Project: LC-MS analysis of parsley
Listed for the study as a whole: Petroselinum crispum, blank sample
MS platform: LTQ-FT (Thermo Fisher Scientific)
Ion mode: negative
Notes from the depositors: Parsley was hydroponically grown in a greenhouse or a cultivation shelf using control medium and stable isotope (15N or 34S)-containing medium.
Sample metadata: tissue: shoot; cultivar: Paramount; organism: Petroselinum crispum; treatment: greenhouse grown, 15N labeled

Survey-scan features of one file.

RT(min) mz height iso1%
43.04 371.135 1.5e5 -
43.04 341.124 1.1e5 -
43.04 875.312 1.0e5 -
43.04 649.234 3.8e4 -
43.04 451.184 1.8e4 -
43.34 507.208 1.3e6 24
43.34 589.177 5.3e5 28
43.34 461.203 5.1e5 -
43.34 549.255 3.9e5 27
43.34 697.365 3.5e5 -
43.34 503.250 1.2e5 -
43.34 591.269 9.3e4 -
43.34 663.286 4.5e4 -
43.34 475.217 1.9e4 -
43.64 591.193 2.3e5 30
43.64 641.301 1.9e5 -
43.64 643.224 1.9e5 -
43.64 859.416 1.8e5 36
43.64 857.403 1.4e5 42
43.64 655.262 7.7e4 -
43.64 583.334 5.5e4 -
43.91 695.350 3.3e5 38
43.91 711.346 6.7e4 -
43.91 595.225 6.5e4 23
43.91 581.318 5.5e4 34
43.91 537.219 2.8e4 -
43.91 535.312 2.6e4 -
44.21 547.239 7.0e5 29
44.21 497.167 6.5e5 -
44.21 945.419 1.0e5 40
44.21 715.377 4.9e4 -
44.21 361.151 4.2e4 -
44.21 221.067 2.0e4 -
44.52 431.156 4.8e5 -
44.52 1017.443 7.0e4 -
44.52 761.261 6.4e4 -
44.52 729.252 2.8e4 -
44.52 537.328 2.7e4 -
44.52 453.198 2.6e4 -
44.83 373.187 2.5e5 20
44.83 383.135 1.9e5 -
44.83 417.177 1.5e5 -
44.83 1019.459 1.1e5 -
44.83 943.407 5.5e4 -
44.83 855.382 5.3e4 -
44.83 729.389 4.0e4 -
45.13 549.255 1.4e6 -
45.13 503.250 6.0e5 -
45.13 615.193 2.3e5 -
45.13 371.171 1.6e5 -
45.13 487.182 1.2e5 -
45.13 415.161 1.0e5 -
45.13 699.378 6.0e4 -
45.43 811.193 4.9e5 40
45.43 697.159 4.4e4 -
45.70 469.135 1.3e7 -
45.70 367.104 2.5e6 -
45.70 387.166 7.1e5 21
45.70 325.093 2.6e5 -
45.70 433.172 1.4e5 -
45.70 633.235 6.6e4 -
45.70 613.923 6.1e4 -
45.70 345.156 5.2e4 -
45.70 959.337 3.5e4 -
45.70 589.251 2.6e4 -
46.23 563.140 7.3e6 28
46.23 609.146 2.9e6 30
46.23 509.224 3.6e5 -
46.23 465.199 3.1e5 -
46.23 463.219 1.4e5 -
46.23 269.046 9.8e4 -
46.62 383.135 2.7e5 -
46.62 769.384 7.4e4 -
46.89 593.151 3.4e6 30
46.89 665.136 1.4e6 -
46.89 621.146 6.4e5 -
46.89 843.422 3.4e5 38
46.89 667.150 3.0e5 -
46.89 489.198 2.1e5 -
46.89 931.437 4.8e4 -
46.89 565.324 4.7e4 -
47.19 419.192 1.2e5 -
47.19 623.161 1.1e5 -
47.19 841.405 6.9e4 53
47.19 783.365 5.4e4 -
47.19 855.389 5.0e4 -
47.19 507.280 1.8e4 -
47.49 373.188 8.0e4 -
47.49 179.056 1.3e4 -
47.73 929.424 1.3e5 -
47.73 781.353 2.4e4 -
48.01 371.171 3.0e5 -
48.01 415.161 1.5e5 -
48.01 417.177 1.3e5 -
48.29 1299.282 1.0e7 69
48.29 649.140 8.7e6 32
48.29 605.151 6.0e6 33
48.29 269.046 7.3e4 -
48.55 974.213 2.0e6 93
48.55 1299.783 1.8e6 -
48.55 975.719 4.9e5 -
48.55 1093.347 3.3e4 -
48.89 1330.300 1.8e6 -
48.89 1065.304 3.9e5 55
48.89 418.181 2.4e4 -
49.15 679.151 7.3e6 33
49.15 635.161 3.0e6 31
49.42 299.056 1.1e5 -
49.68 181.072 5.3e4 -
49.96 735.141 7.7e6 36
49.96 647.162 2.1e6 32
49.96 587.141 2.0e5 -
50.21 493.229 1.1e6 24
50.21 447.224 7.7e5 -
50.21 467.213 4.4e5 -
50.21 691.152 2.9e5 35
50.21 565.322 6.2e4 -
50.21 607.332 4.5e4 -
50.51 269.046 2.4e6 -
50.51 633.183 6.1e4 -
50.51 753.387 5.7e4 -
50.77 765.151 3.9e5 38
50.77 681.370 1.2e5 36
51.07 1197.254 1.4e5 67
51.07 443.194 8.2e4 -
51.07 913.424 2.9e4 -
51.35 547.110 7.6e5 -
51.35 299.056 7.4e5 -
51.35 503.120 6.9e5 25
51.35 677.173 3.3e5 40
51.35 635.257 2.3e5 33
51.35 577.214 1.2e5 32
51.35 679.355 6.2e4 41
51.35 1121.271 5.2e4 -
51.35 605.319 3.3e4 -
51.65 549.117 4.9e4 -
51.65 839.391 4.9e4 -
51.65 647.289 3.2e4 -
51.65 937.311 2.5e4 -
51.65 693.327 1.8e4 -
51.65 1001.331 1.4e4 -
51.65 225.062 9.1e3 -
51.96 413.145 3.7e4 -
51.96 575.270 3.1e4 -
52.25 493.229 1.2e6 25
52.25 447.224 8.6e5 23
52.25 705.203 6.3e5 38
52.25 651.155 4.2e5 33
52.25 423.224 3.9e5 -
52.25 469.229 3.3e5 -
52.25 647.160 3.0e5 -
52.25 587.141 9.1e4 -
52.25 797.229 8.3e4 -
52.25 973.316 9.5e3 -
52.25 161.046 6.8e3 -
52.86 883.230 2.1e5 49
52.86 577.288 5.0e4 -
52.86 649.302 1.6e4 -
52.86 531.278 1.5e4 -
52.86 293.088 1.3e4 -
53.16 779.204 4.2e4 43
53.16 661.272 3.5e4 -
53.16 677.341 2.1e4 -
53.16 501.233 1.8e4 -
53.16 545.129 1.4e4 -
53.46 993.360 1.3e4 -
53.46 679.260 1.1e4 -
53.46 680.249 6.8e3 -
53.77 423.224 1.2e5 -
53.77 969.228 1.0e5 44
53.77 469.229 7.9e4 -
54.07 863.335 6.0e4 47
54.07 803.201 5.0e4 43
54.07 481.229 4.6e4 -
54.07 921.314 3.6e4 -
54.07 573.257 2.8e4 -
54.07 632.173 1.9e4 -
54.37 653.151 4.8e5 -
54.37 807.226 2.4e5 -
54.37 573.126 5.8e4 -
54.37 483.247 2.4e4 -
54.37 743.219 1.0e4 -
54.68 577.286 1.3e5 27
54.68 951.330 8.8e4 47
54.68 531.281 5.0e4 -
54.68 998.335 2.8e4 -
54.68 551.342 2.7e4 -
54.68 873.244 1.7e4 -
55.25 1081.412 1.2e5 61
55.25 621.251 6.0e4 34
55.25 779.218 3.4e4 44
55.25 437.239 2.4e4 -
55.25 875.262 1.2e4 -
55.56 721.177 1.5e5 37
55.56 949.332 1.4e5 53
55.56 677.187 3.6e4 -
55.82 557.130 8.3e6 31
56.58 615.171 2.7e7 33
56.58 1231.345 1.3e7 -
56.58 1087.309 7.6e5 60
